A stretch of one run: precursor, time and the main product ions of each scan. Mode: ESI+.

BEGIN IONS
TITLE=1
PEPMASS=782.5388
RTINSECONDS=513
135.005 7
146.983 13
164.991 5
184.068 64
200.957 7
226.937 9
226.953 11
242.929 5
343.237 5
351.231 12
454.289 100
455.295 22
599.510 7
782.530 51
END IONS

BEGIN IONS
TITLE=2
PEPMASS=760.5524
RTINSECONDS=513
117.057 5
184.074 100
185.077 4
201.163 5
215.177 10
216.923 10
218.919 5
226.950 14
339.265 6
352.901 6
414.299 17
415.301 11
420.884 5
758.529 6
END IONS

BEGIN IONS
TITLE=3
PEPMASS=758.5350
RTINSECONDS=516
184.073 98
185.077 5
200.950 6
216.919 4
226.950 11
362.934 7
379.259 6
454.178 5
454.291 100
455.294 35
456.291 6
476.272 7
756.518 7
758.535 73
END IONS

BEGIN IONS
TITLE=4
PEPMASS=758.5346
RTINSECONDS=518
158.965 8
183.994 5
184.072 100
185.080 16
200.956 9
216.917 10
226.948 29
352.901 6
454.288 87
455.301 15
456.283 5
456.317 5
476.268 5
758.525 56
END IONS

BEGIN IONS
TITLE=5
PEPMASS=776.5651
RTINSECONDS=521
109.102 2
135.006 2
158.963 2
184.070 8
200.951 11
216.917 2
226.946 5
232.910 2
242.935 2
300.895 2
368.869 3
378.927 3
507.307 2
776.561 100
END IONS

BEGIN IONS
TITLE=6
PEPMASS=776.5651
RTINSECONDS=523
158.959 1
174.951 1
175.142 1
184.072 1
200.926 2
200.954 3
216.922 1
226.952 1
346.253 1
346.278 1
476.288 1
492.263 1
496.305 1
776.565 100
END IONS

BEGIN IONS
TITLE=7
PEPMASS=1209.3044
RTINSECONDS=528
158.963 14
200.957 7
216.919 12
225.041 7
226.950 62
268.943 7
362.917 9
430.904 9
464.889 8
756.480 10
876.825 7
1207.076 8
1207.303 90
1209.287 100
END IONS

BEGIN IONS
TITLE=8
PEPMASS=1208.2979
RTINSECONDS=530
135.005 12
158.960 10
216.926 9
226.949 74
270.970 9
294.943 13
336.915 8
355.075 9
356.081 9
429.084 11
504.115 9
524.823 9
598.852 9
1208.302 100
END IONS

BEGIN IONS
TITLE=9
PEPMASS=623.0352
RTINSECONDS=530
216.923 20
226.937 14
343.214 38
351.956 15
393.970 20
413.972 12
415.977 21
455.987 18
475.996 18
477.997 36
540.008 86
541.010 16
558.014 27
623.037 100
END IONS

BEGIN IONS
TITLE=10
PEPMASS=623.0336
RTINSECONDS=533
216.921 27
226.952 22
289.941 15
331.955 19
343.216 53
347.191 13
393.970 22
415.972 18
455.987 22
475.986 16
477.990 42
539.998 88
558.013 31
623.032 100
END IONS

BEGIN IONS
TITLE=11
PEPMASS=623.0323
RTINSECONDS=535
158.963 17
216.921 15
226.953 31
343.217 22
347.196 24
351.962 19
413.975 16
415.976 16
475.994 23
477.963 16
477.994 40
540.008 95
558.020 23
623.034 100
END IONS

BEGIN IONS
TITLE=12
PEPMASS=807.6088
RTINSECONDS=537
146.981 4
158.965 4
200.954 15
216.922 5
226.949 6
415.295 100
416.296 26
417.305 4
433.209 5
433.297 17
434.316 7
435.320 5
456.317 5
END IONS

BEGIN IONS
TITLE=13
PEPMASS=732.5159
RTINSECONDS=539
226.955 10
454.235 5
454.294 22
476.275 100
477.276 31
478.255 4
478.286 7
732.515 42
END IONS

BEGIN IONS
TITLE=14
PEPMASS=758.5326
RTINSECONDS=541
184.074 4
476.275 100
477.278 31
478.275 7
758.530 50
END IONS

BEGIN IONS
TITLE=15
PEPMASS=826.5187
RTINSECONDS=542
158.961 6
216.920 7
226.950 12
294.948 4
352.896 7
476.217 13
476.274 84
477.272 24
478.272 5
758.355 7
758.537 100
759.437 8
759.541 62
760.542 17
END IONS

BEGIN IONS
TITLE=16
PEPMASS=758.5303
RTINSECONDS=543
184.074 9
226.951 10
476.274 100
477.274 27
758.531 48
END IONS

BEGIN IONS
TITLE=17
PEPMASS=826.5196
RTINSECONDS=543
158.962 15
200.943 8
216.924 11
226.952 45
420.881 10
476.268 59
477.267 20
478.269 8
526.268 8
758.394 10
758.533 100
759.473 12
759.535 48
760.522 14
END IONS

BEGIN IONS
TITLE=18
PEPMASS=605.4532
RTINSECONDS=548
200.950 100
216.919 6
226.924 8
226.954 8
257.148 8
301.200 7
303.181 10
303.231 13
325.215 31
326.222 7
404.932 7
539.379 11
603.477 19
603.513 20
END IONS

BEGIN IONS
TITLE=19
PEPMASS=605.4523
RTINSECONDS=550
158.963 7
200.949 100
216.914 17
226.951 9
257.132 7
303.205 7
303.229 11
321.242 9
325.188 12
325.215 20
327.220 8
336.917 14
603.340 8
603.486 26
END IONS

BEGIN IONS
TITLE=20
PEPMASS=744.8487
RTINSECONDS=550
158.959 11
200.954 100
216.921 14
226.953 11
264.266 7
270.984 23
336.914 15
404.849 8
404.904 14
472.903 8
539.385 13
540.384 7
571.480 13
741.577 7
END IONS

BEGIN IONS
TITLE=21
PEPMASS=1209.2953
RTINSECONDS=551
158.966 8
200.956 5
216.925 6
226.949 34
239.090 8
293.170 7
294.947 8
362.923 6
430.091 8
430.925 6
700.784 6
918.695 5
1207.292 90
1209.297 100
END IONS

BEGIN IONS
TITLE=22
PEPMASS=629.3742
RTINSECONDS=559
158.965 20
200.954 13
218.904 9
218.921 15
226.952 11
228.929 6
327.225 46
345.187 13
346.189 7
347.190 24
348.200 5
349.158 5
351.222 6
629.374 100
END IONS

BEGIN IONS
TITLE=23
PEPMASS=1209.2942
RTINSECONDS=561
158.962 8
216.922 6
226.951 35
352.892 6
355.070 6
394.885 6
404.889 5
437.183 6
530.872 7
598.846 6
632.784 6
1207.140 6
1207.305 81
1209.293 100
END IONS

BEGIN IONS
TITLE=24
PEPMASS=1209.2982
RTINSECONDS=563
158.962 14
216.900 6
216.925 16
226.954 46
355.055 6
362.928 8
498.906 7
532.908 7
561.495 7
598.843 6
734.788 6
1207.129 6
1207.305 68
1209.289 100
END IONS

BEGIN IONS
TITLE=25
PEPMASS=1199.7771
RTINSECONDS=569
226.948 5
239.087 3
295.110 2
299.044 3
299.069 4
355.065 6
362.900 3
420.870 3
429.087 4
430.914 3
1197.606 2
1197.668 4
1197.752 16
1199.781 100
END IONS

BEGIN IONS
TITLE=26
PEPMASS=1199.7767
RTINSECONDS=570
216.911 2
226.937 2
226.949 3
239.077 1
295.116 2
344.970 2
355.064 3
359.029 1
362.932 1
429.088 4
540.902 2
1197.721 3
1197.784 2
1199.773 100
END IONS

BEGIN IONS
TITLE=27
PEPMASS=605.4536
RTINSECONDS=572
158.968 7
200.950 13
323.185 8
325.212 100
326.216 18
327.226 5
END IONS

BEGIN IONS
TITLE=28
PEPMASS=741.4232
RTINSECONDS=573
158.964 6
200.951 34
216.916 9
218.922 6
270.983 8
323.198 24
325.141 8
325.210 100
326.216 27
327.220 18
336.928 14
347.182 5
454.291 8
739.588 5
END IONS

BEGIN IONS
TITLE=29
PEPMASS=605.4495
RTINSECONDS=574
200.952 41
301.214 5
321.242 9
323.146 10
323.191 47
324.197 22
325.210 100
326.174 6
326.212 22
327.170 9
327.225 46
328.233 8
329.223 6
336.926 7
END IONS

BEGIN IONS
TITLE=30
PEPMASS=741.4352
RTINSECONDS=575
158.965 15
200.953 47
216.926 18
226.946 25
323.193 100
324.161 8
324.199 20
325.119 9
325.209 71
326.215 11
327.219 60
328.230 15
336.936 7
627.435 7
END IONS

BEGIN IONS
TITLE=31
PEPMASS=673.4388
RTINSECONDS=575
158.964 10
175.037 6
200.953 45
201.957 6
216.920 8
218.922 6
226.952 8
323.190 95
324.196 19
325.211 67
326.204 16
327.226 100
328.198 8
328.233 16
END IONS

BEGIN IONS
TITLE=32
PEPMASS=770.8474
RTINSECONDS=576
158.963 16
200.955 8
216.911 5
226.951 100
294.941 5
323.195 8
362.927 16
404.910 4
419.195 4
430.910 7
END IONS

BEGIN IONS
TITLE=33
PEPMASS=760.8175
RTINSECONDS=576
158.969 16
200.920 7
200.949 7
216.923 53
218.896 9
218.917 11
226.953 100
242.929 7
323.197 9
327.226 10
352.879 11
354.892 7
362.925 17
420.866 6
END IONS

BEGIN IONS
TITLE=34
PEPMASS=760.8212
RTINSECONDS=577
158.965 27
184.076 12
200.954 15
216.921 46
218.912 17
226.950 100
227.961 8
284.891 8
294.926 7
323.197 6
352.892 17
362.923 7
420.881 15
430.900 7
END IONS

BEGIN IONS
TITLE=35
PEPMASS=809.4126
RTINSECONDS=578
158.963 13
200.946 40
216.923 19
226.950 22
270.980 10
323.193 100
324.198 13
325.204 40
326.207 9
327.220 65
336.926 9
486.230 9
487.245 11
627.432 14
END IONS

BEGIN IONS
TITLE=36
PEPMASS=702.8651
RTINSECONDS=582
135.002 5
158.964 37
200.953 5
216.922 4
226.951 100
294.945 6
362.922 12
END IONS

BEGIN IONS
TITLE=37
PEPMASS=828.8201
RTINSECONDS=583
158.962 25
216.923 33
218.919 30
226.950 100
294.945 8
352.901 22
354.881 7
362.929 12
420.836 8
420.887 15
422.912 7
526.226 9
526.263 26
556.870 14
END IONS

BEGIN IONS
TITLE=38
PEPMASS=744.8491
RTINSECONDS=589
134.015 5
158.967 23
200.951 100
216.924 16
218.915 5
226.948 38
268.948 8
270.975 26
325.209 12
336.926 36
344.869 6
404.882 5
607.430 5
742.533 6
END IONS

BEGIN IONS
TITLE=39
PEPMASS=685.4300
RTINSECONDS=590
216.920 1
685.430 100
END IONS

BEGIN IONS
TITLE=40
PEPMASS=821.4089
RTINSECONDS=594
153.140 5
157.091 6
158.152 5
158.966 5
216.923 10
226.949 14
352.891 8
685.431 100
686.438 49
687.440 18
END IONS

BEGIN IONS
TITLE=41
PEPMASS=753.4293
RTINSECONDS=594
107.968 4
134.999 6
216.920 11
218.920 7
226.950 21
270.972 4
552.321 6
607.390 6
685.220 4
685.303 6
685.434 100
686.324 6
686.442 51
687.450 10
END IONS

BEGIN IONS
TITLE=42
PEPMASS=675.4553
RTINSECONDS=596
135.001 5
200.951 32
226.954 6
270.984 6
325.208 100
326.212 26
327.224 84
328.226 21
336.929 5
END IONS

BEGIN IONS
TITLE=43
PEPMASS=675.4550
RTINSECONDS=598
135.005 8
200.951 44
216.923 7
226.951 11
270.974 9
325.208 100
326.148 5
326.216 11
327.155 5
327.224 49
328.226 10
336.931 7
END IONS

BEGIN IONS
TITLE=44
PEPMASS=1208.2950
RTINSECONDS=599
135.002 12
221.088 7
226.913 9
226.944 32
239.098 10
299.068 11
300.063 8
325.215 10
336.926 10
355.064 9
362.924 8
430.904 13
498.902 11
1208.296 100
END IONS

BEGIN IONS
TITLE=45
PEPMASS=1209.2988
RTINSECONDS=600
158.963 12
216.923 14
226.950 55
241.095 8
270.982 9
325.211 12
336.923 13
362.926 23
430.902 14
596.841 8
702.866 9
1207.112 11
1207.301 76
1209.281 100
END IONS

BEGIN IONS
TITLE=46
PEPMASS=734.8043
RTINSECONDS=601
135.006 6
154.977 6
158.962 24
200.952 22
226.951 100
244.984 6
270.967 11
294.943 9
325.207 29
327.231 19
362.888 6
362.931 5
430.916 5
454.287 5
END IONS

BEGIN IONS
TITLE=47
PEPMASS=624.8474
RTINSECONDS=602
158.964 36
200.946 14
216.921 48
218.916 12
226.952 61
294.937 5
331.953 11
475.999 7
477.989 12
540.013 18
541.011 6
558.006 5
622.033 100
623.031 21
END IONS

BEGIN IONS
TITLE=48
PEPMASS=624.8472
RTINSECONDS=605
158.964 18
200.950 7
216.895 7
216.923 30
218.918 16
226.951 41
228.959 5
331.948 5
393.949 5
477.988 6
540.005 19
558.017 8
622.032 100
623.038 26
END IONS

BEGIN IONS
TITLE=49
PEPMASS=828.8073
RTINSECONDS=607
158.961 13
200.950 10
216.920 76
218.918 22
226.952 100
270.972 16
294.929 12
352.893 33
354.894 11
362.925 18
420.850 14
420.888 17
422.877 10
526.239 9
END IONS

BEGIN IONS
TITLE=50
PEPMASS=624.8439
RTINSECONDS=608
158.963 30
216.921 34
218.905 9
226.950 50
413.978 8
455.988 11
457.979 6
477.987 8
540.018 18
553.474 6
558.013 6
621.897 6
622.026 100
623.033 14
END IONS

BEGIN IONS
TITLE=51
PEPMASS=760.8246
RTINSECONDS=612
158.964 17
200.948 17
216.920 57
218.916 18
226.949 100
284.901 5
294.935 7
300.905 5
302.954 4
336.926 5
352.891 12
354.888 9
362.926 17
420.884 16
END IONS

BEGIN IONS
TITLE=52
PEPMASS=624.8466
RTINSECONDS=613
135.005 6
158.964 23
200.956 6
216.919 37
218.921 20
226.949 56
227.952 7
352.890 10
477.992 6
540.001 19
541.000 7
558.022 12
622.026 100
623.029 24
END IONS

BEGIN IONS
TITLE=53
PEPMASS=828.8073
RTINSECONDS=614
158.964 13
200.946 8
216.921 50
218.925 10
226.952 100
227.953 9
243.940 5
284.894 6
294.937 11
352.891 12
354.880 7
362.925 19
420.890 13
488.878 8
END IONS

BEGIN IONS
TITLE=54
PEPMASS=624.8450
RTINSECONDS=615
158.966 24
200.949 7
216.922 45
218.921 9
226.951 51
331.957 7
352.890 5
393.971 5
455.990 5
540.007 13
541.011 5
558.016 9
622.027 100
623.030 17
END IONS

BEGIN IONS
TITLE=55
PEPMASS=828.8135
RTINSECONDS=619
135.007 6
158.963 13
200.951 5
216.922 49
218.917 12
226.951 100
284.900 5
294.933 8
352.874 10
352.894 10
354.898 6
362.931 10
420.882 12
422.883 6
END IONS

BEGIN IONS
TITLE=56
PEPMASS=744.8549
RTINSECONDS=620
135.002 9
158.964 8
200.950 100
216.921 6
226.950 32
269.996 6
270.974 25
271.984 4
297.093 4
327.235 5
336.927 20
404.968 5
406.940 4
472.912 4
END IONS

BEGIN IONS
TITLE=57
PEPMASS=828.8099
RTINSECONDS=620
158.963 15
200.949 10
216.870 6
216.922 38
218.919 8
226.915 11
226.953 100
284.922 7
294.938 11
352.896 19
362.924 17
420.884 17
422.876 6
430.914 9
END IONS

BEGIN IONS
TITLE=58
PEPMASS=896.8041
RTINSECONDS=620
200.949 12
216.921 51
218.913 15
226.950 100
284.904 8
294.942 10
336.931 12
352.896 39
354.883 8
362.895 12
362.923 19
420.873 20
430.916 15
488.882 16
END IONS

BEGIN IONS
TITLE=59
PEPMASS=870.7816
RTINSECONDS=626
158.965 15
200.951 26
216.917 12
226.910 9
226.951 100
270.968 14
294.938 22
326.905 11
336.922 10
362.930 23
394.887 7
396.922 8
430.912 23
498.897 9
END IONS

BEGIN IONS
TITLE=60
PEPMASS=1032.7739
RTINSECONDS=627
158.961 9
216.914 11
226.952 100
294.931 8
336.913 7
352.873 8
352.904 16
362.920 23
420.881 17
430.901 17
488.850 10
498.903 9
556.865 11
692.831 7
END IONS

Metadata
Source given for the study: animalia
Mass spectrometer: maXis
Preparation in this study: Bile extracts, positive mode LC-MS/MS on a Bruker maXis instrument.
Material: bile
Method: positive mode LC-MS/MS, maXis
Dataset: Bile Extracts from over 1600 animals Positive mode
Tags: Bile Acids, Animals, Bile Salts
MassIVE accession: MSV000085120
